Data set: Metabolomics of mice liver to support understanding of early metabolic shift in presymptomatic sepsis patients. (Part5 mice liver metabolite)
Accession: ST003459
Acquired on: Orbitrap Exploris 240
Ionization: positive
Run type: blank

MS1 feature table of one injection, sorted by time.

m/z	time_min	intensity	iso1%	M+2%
639.398	12.17	6.5e4	-	-
422.311	12.17	6.1e4	-	-
207.174	12.18	6.0e4	-	-
267.230	12.19	9.7e4	-	-
804.491	12.19	7.7e4	-	-
760.464	12.19	7.4e4	-	-
230.183	12.19	6.5e4	-	-
467.301	12.20	6.7e4	-	-
215.126	12.20	6.6e4	-	-
163.075	12.20	6.5e4	-	-
144.102	12.20	6.0e4	-	-
288.290	12.20	5.1e4	-	-
344.316	12.21	1.6e5	-	-
518.813	12.21	8.0e4	-	-
573.359	12.21	6.6e4	-	-
88.039	12.21	5.8e4	-	-
614.484	12.22	2.5e5	37	-
466.374	12.22	2.1e5	33	-
624.236	12.22	7.4e4	-	-
142.123	12.22	7.1e4	-	-
313.178	12.22	7.0e4	-	-
144.983	12.22	6.7e4	-	-
343.296	12.22	6.4e4	-	-
207.159	12.22	5.9e4	-	-
517.779	12.22	5.8e4	-	-
249.206	12.23	8.2e4	-	-
127.112	12.23	5.5e4	-	-
380.337	12.24	8.4e4	-	-
296.899	12.24	7.4e4	-	-
595.371	12.24	7.3e4	-	-
103.075	12.24	7.1e4	-	-
422.311	12.24	6.1e4	-	-
133.961	12.24	5.3e4	-	-
297.279	12.25	1.6e5	-	-
686.505	12.25	1.4e5	-	-
480.374	12.25	1.2e5	-	-
337.272	12.25	1.0e5	-	-
213.185	12.25	7.6e4	-	-
190.988	12.25	6.2e4	-	-
759.222	12.25	5.7e4	-	-
570.458	12.27	3.0e5	34	-
213.160	12.27	7.3e4	-	-
591.496	12.27	5.9e4	-	-
535.335	12.28	1.1e5	-	-
528.768	12.28	8.3e4	-	-
555.430	12.29	7.1e4	-	-
309.227	12.29	5.6e4	-	-
848.519	12.30	8.4e4	-	-
369.384	12.30	7.3e4	-	-
207.159	12.30	7.2e4	-	-
538.539	12.30	6.5e4	-	-
184.144	12.30	5.7e4	-	-
393.297	12.30	5.3e4	-	-
642.479	12.31	2.1e5	40	-
609.380	12.31	8.6e4	-	-
123.055	12.31	8.5e4	-	-
150.112	12.31	7.8e4	-	-
326.147	12.31	6.7e4	-	-
97.101	12.31	6.6e4	-	-
220.935	12.31	6.1e4	-	-
565.855	12.32	9.9e4	-	-
287.258	12.32	8.9e4	-	-
631.393	12.32	8.8e4	-	-
521.829	12.32	8.5e4	-	-
469.296	12.32	8.0e4	-	-
385.638	12.32	7.4e4	-	-
237.221	12.32	7.3e4	-	-
207.174	12.32	6.6e4	-	-
397.272	12.32	5.9e4	-	-
229.143	12.32	5.8e4	-	-
121.954	12.32	5.7e4	-	-
526.431	12.33	3.0e5	31	-
422.348	12.33	1.1e5	-	-
309.240	12.33	1.1e5	-	-
467.301	12.33	6.8e4	-	-
502.839	12.33	6.5e4	-	-
470.812	12.34	1.1e5	-	-
481.817	12.34	8.5e4	-	-
143.107	12.34	7.3e4	-	-
609.881	12.34	6.8e4	-	-
88.022	12.34	6.5e4	-	-
200.165	12.34	5.6e4	-	-
127.112	12.35	6.4e4	-	-
587.868	12.35	5.2e4	-	-
482.405	12.36	2.7e5	27	-
255.158	12.36	8.4e4	-	-
556.441	12.36	7.1e4	-	-
804.489	12.36	6.1e4	-	-
174.962	12.36	6.0e4	-	-
598.453	12.38	2.7e5	36	-
422.311	12.38	6.9e4	-	-
246.863	12.39	6.6e4	-	-
332.290	12.39	6.0e4	-	-
438.379	12.40	2.8e5	-	-
385.379	12.40	1.8e5	-	-
474.415	12.40	1.1e5	-	-
135.102	12.40	6.1e4	-	-
319.284	12.40	5.2e4	-	-
289.274	12.41	3.1e5	-	-
306.300	12.41	8.4e4	-	-
760.464	12.41	6.5e4	-	-
601.375	12.41	6.1e4	-	-
197.117	12.41	5.9e4	-	-
439.379	12.42	2.4e5	-	-
143.070	12.42	6.6e4	-	-
70.073	12.42	6.4e4	-	-
716.438	12.42	6.4e4	-	-
199.133	12.42	6.3e4	-	-
144.102	12.42	5.3e4	-	-
394.353	12.43	2.1e5	-	-
377.326	12.43	1.1e5	-	-
139.075	12.43	8.0e4	-	-
495.345	12.43	7.3e4	-	-
152.969	12.43	6.3e4	-	-
313.177	12.43	5.8e4	-	-
311.294	12.43	5.1e4	-	-
554.428	12.44	2.8e5	30	-
427.303	12.44	1.7e5	-	-
185.154	12.44	7.5e4	-	-
340.358	12.44	6.7e4	-	-
333.300	12.45	2.3e5	-	-
350.326	12.45	1.7e5	-	-
148.977	12.45	1.6e5	-	-
181.987	12.45	1.3e5	-	-
573.359	12.45	7.4e4	-	-
225.185	12.45	6.9e4	-	-
230.890	12.46	5.6e4	-	-
479.371	12.48	3.5e5	-	-
440.382	12.48	8.4e4	-	-
279.232	12.48	7.6e4	-	-
213.160	12.48	7.2e4	-	-
243.195	12.48	6.8e4	-	-
348.275	12.50	2.5e5	-	-
245.051	12.50	6.5e4	-	-
187.133	12.50	6.4e4	-	-
220.935	12.50	6.0e4	-	-
125.107	12.50	6.0e4	-	-
135.080	12.50	5.5e4	-	-
237.185	12.51	9.6e4	-	-
193.159	12.51	6.4e4	-	-
268.227	12.51	6.0e4	-	-
336.326	12.51	5.3e4	-	-
257.247	12.51	4.8e4	-	-
510.400	12.52	2.1e5	-	-
297.083	12.52	7.5e4	-	-
415.211	12.52	6.5e4	-	-
361.222	12.52	6.3e4	-	-
215.126	12.52	6.1e4	-	-
448.350	12.52	5.6e4	-	-
152.107	12.52	5.5e4	-	-
142.123	12.52	5.2e4	-	-
517.778	12.53	7.7e4	-	-
174.962	12.53	6.7e4	-	-
472.781	12.53	6.7e4	-	-
471.796	12.53	6.7e4	-	-
93.070	12.53	5.6e4	-	-
477.301	12.54	8.2e4	-	-
431.777	12.54	7.2e4	-	-
103.075	12.54	6.7e4	-	-
285.298	12.55	9.6e4	-	-
491.309	12.55	8.1e4	-	-
135.117	12.55	7.3e4	-	-
511.404	12.55	7.2e4	-	-
210.111	12.55	6.7e4	-	-
88.022	12.55	6.5e4	-	-
233.175	12.55	6.1e4	-	-
670.233	12.55	5.7e4	-	-
579.362	12.56	7.2e4	-	-
402.358	12.56	6.3e4	-	-
157.084	12.56	5.8e4	-	-
679.341	12.56	5.8e4	-	-
185.154	12.56	5.7e4	-	-
88.039	12.56	5.1e4	-	-
230.183	12.57	8.0e4	-	-
608.386	12.57	7.0e4	-	-
481.891	12.57	6.4e4	-	-
246.243	12.57	5.7e4	-	-
454.767	12.57	5.0e4	-	-
158.118	12.58	4.8e4	-	-
446.802	12.59	7.9e4	-	-
385.638	12.59	7.3e4	-	-
184.133	12.61	8.0e4	-	-
684.204	12.61	7.1e4	-	-
609.881	12.61	6.8e4	-	-
716.553	12.62	1.3e5	-	-
174.962	12.62	6.3e4	-	-
591.496	12.62	6.2e4	-	-
546.488	12.63	9.8e4	-	-
469.296	12.63	7.8e4	-	-
393.297	12.63	6.9e4	-	-
148.977	12.63	6.5e4	-	-
106.086	12.63	5.9e4	-	-
253.946	12.63	5.6e4	-	-
207.174	12.63	5.3e4	-	-
187.133	12.63	4.9e4	-	-
543.842	12.64	8.5e4	-	-
113.096	12.64	7.7e4	-	-
253.142	12.64	7.2e4	-	-
85.101	12.64	6.7e4	-	-
131.070	12.64	6.5e4	-	-
184.145	12.64	5.9e4	-	-
143.107	12.65	6.9e4	-	-
343.296	12.65	6.7e4	-	-
103.050	12.65	6.7e4	-	-
97.101	12.65	6.4e4	-	-
127.112	12.65	5.8e4	-	-
218.211	12.65	5.1e4	-	-
672.526	12.66	2.2e5	36	-
127.075	12.66	7.7e4	-	-
125.032	12.66	7.4e4	-	-
150.112	12.66	6.4e4	-	-
380.337	12.66	6.4e4	-	-
174.992	12.67	5.5e4	-	-
469.329	12.68	7.2e4	-	-
144.102	12.68	6.5e4	-	-
230.183	12.68	6.0e4	-	-
158.118	12.68	5.8e4	-	-
296.899	12.69	7.5e4	-	-
760.464	12.69	7.4e4	-	-
628.500	12.70	2.5e5	42	-
153.127	12.70	6.5e4	-	-
549.507	12.70	6.0e4	-	-
185.154	12.70	5.8e4	-	-
168.102	12.70	5.8e4	-	-
511.327	12.71	6.0e4	-	-
653.407	12.71	5.8e4	-	-
402.358	12.71	5.4e4	-	-
533.341	12.73	7.1e4	-	-
143.070	12.73	6.4e4	-	-
632.277	12.73	6.0e4	-	-
297.242	12.74	8.6e4	-	-
193.970	12.74	6.9e4	-	-
431.777	12.74	6.7e4	-	-
587.868	12.74	6.1e4	-	-
196.126	12.74	5.1e4	-	-
215.126	12.75	6.4e4	-	-
237.185	12.75	5.9e4	-	-
156.102	12.75	5.7e4	-	-
210.110	12.75	5.3e4	-	-
584.473	12.76	3.7e5	36	-
72.044	12.76	8.4e4	-	-
319.284	12.76	7.8e4	-	-
467.301	12.76	7.5e4	-	-
181.987	12.76	7.0e4	-	-
481.891	12.76	6.4e4	-	-
716.437	12.76	6.3e4	-	-
366.373	12.76	5.6e4	-	-
288.290	12.76	5.4e4	-	-
499.765	12.76	5.1e4	-	-
202.144	12.76	5.0e4	-	-
684.203	12.77	6.6e4	-	-
469.296	12.77	6.3e4	-	-
397.272	12.77	5.8e4	-	-
522.597	12.77	5.5e4	-	-
285.221	12.78	1.1e5	-	-
434.852	12.78	7.9e4	-	-
491.309	12.78	7.4e4	-	-
220.935	12.78	6.4e4	-	-
119.085	12.78	6.3e4	-	-
148.097	12.80	6.6e4	-	-
440.268	12.80	6.5e4	-	-
540.447	12.81	4.2e5	36	-
521.829	12.81	6.9e4	-	-
543.842	12.81	6.0e4	-	-
218.212	12.81	5.2e4	-	-
109.065	12.83	9.1e4	-	-
87.085	12.83	7.6e4	-	-
89.964	12.83	7.2e4	-	-
495.224	12.83	7.1e4	-	-
309.241	12.83	6.9e4	-	-
532.711	12.83	6.2e4	-	-
172.170	12.83	6.1e4	-	-
502.840	12.83	5.9e4	-	-
143.107	12.85	7.1e4	-	-
625.588	12.85	7.0e4	-	-
503.799	12.85	5.7e4	-	-
631.392	12.85	5.6e4	-	-
496.421	12.86	4.3e5	29	-
445.120	12.86	1.1e5	-	-
494.173	12.86	9.6e4	-	-
684.297	12.86	6.7e4	-	-
573.359	12.86	6.6e4	-	-
199.133	12.86	6.5e4	-	-
190.988	12.86	6.2e4	-	-
470.812	12.87	2.3e5	-	-
471.796	12.87	2.0e5	-	-
481.818	12.87	7.9e4	-	-
691.351	12.87	7.2e4	-	-
121.954	12.87	6.8e4	-	-
142.086	12.87	6.6e4	-	-
600.698	12.88	8.2e4	-	-
369.384	12.88	8.0e4	-	-
197.117	12.88	6.8e4	-	-
445.288	12.88	6.7e4	-	-
446.802	12.88	6.1e4	-	-
282.204	12.88	6.0e4	-	-
207.159	12.88	5.8e4	-	-
380.337	12.89	6.2e4	-	-
556.442	12.89	6.2e4	-	-
716.552	12.89	6.1e4	-	-
440.869	12.89	6.0e4	-	-
88.022	12.89	5.7e4	-	-
187.096	12.90	7.5e4	-	-
184.133	12.90	6.5e4	-	-
158.118	12.90	5.9e4	-	-
318.264	12.90	5.9e4	-	-
129.048	12.90	5.4e4	-	-
267.268	12.91	6.8e4	-	-
343.296	12.91	6.0e4	-	-
391.342	12.91	6.0e4	-	-
614.484	12.91	5.8e4	-	-
296.899	12.91	5.7e4	-	-
207.174	12.91	5.5e4	-	-
193.970	12.91	5.3e4	-	-
452.395	12.92	3.8e5	31	-
304.261	12.92	2.9e5	-	-
408.369	12.92	1.5e5	-	-
672.525	12.92	1.3e5	-	-
448.350	12.92	7.1e4	-	-
347.125	12.92	6.4e4	-	-
521.829	12.93	8.5e4	-	-
185.154	12.93	7.4e4	-	-
153.127	12.93	6.1e4	-	-
608.385	12.93	6.0e4	-	-
521.773	12.95	1.5e5	-	-
237.221	12.95	6.5e4	-	-
632.278	12.95	6.1e4	-	-
609.881	12.97	7.5e4	-	-
144.983	12.97	6.7e4	-	-
601.375	12.97	6.6e4	-	-
200.165	12.98	6.9e4	-	-
213.185	12.99	8.4e4	-	-
533.341	12.99	7.9e4	-	-
804.489	12.99	7.9e4	-	-
467.301	12.99	7.2e4	-	-
291.195	12.99	7.1e4	-	-
113.096	12.99	6.7e4	-	-
617.385	12.99	6.3e4	-	-
326.147	12.99	6.3e4	-	-
246.178	12.99	6.1e4	-	-
197.154	13.00	8.8e4	-	-
206.988	13.00	7.5e4	-	-
565.855	13.00	7.5e4	-	-
415.211	13.00	6.9e4	-	-
287.149	13.00	6.6e4	-	-
239.237	13.01	1.9e5	-	-
379.263	13.01	1.2e5	-	-
257.248	13.01	8.8e4	-	-
388.323	13.01	7.2e4	-	-
532.711	13.01	6.8e4	-	-
335.279	13.01	5.8e4	-	-
213.160	13.01	5.4e4	-	-
683.544	13.02	1.6e5	-	-
374.307	13.02	1.5e5	-	-
125.032	13.02	7.6e4	-	-
103.075	13.02	6.8e4	-	-
343.296	13.02	6.2e4	-	-
362.327	13.03	2.6e5	-	-
225.185	13.03	6.2e4	-	-
528.768	13.03	5.7e4	-	-
507.793	13.04	2.6e5	-	-
253.946	13.04	9.4e4	-	-
70.073	13.04	7.5e4	-	-
517.779	13.04	7.4e4	-	-
133.959	13.04	6.0e4	-	-
154.123	13.04	6.0e4	-	-
336.326	13.04	5.0e4	-	-
136.990	13.06	7.9e4	-	-
359.243	13.06	7.1e4	-	-
308.279	13.06	5.7e4	-	-
89.964	13.06	5.5e4	-	-
158.118	13.06	5.3e4	-	-
168.102	13.06	5.1e4	-	-
587.868	13.07	6.5e4	-	-
684.203	13.07	6.5e4	-	-
88.087	13.07	5.4e4	-	-
385.637	13.07	4.7e4	-	-
270.279	13.08	1.4e5	-	-
296.899	13.08	6.7e4	-	-
229.143	13.09	7.0e4	-	-
177.956	13.09	6.6e4	-	-
556.442	13.09	6.2e4	-	-
85.101	13.09	5.9e4	-	-
267.231	13.09	5.4e4	-	-
87.085	13.10	8.6e4	-	-
152.969	13.10	7.5e4	-	-
543.842	13.10	7.1e4	-	-
472.781	13.10	6.8e4	-	-
541.450	13.10	6.8e4	-	-
267.268	13.10	5.6e4	-	-
684.299	13.11	1.6e5	-	-
716.552	13.11	9.2e4	-	-
103.050	13.11	6.7e4	-	-
187.096	13.11	6.6e4	-	-
448.350	13.11	6.4e4	-	-
148.977	13.12	9.6e4	-	-
429.369	13.12	7.4e4	-	-
135.117	13.12	7.2e4	-	-
127.112	13.12	6.4e4	-	-
97.101	13.12	6.3e4	-	-
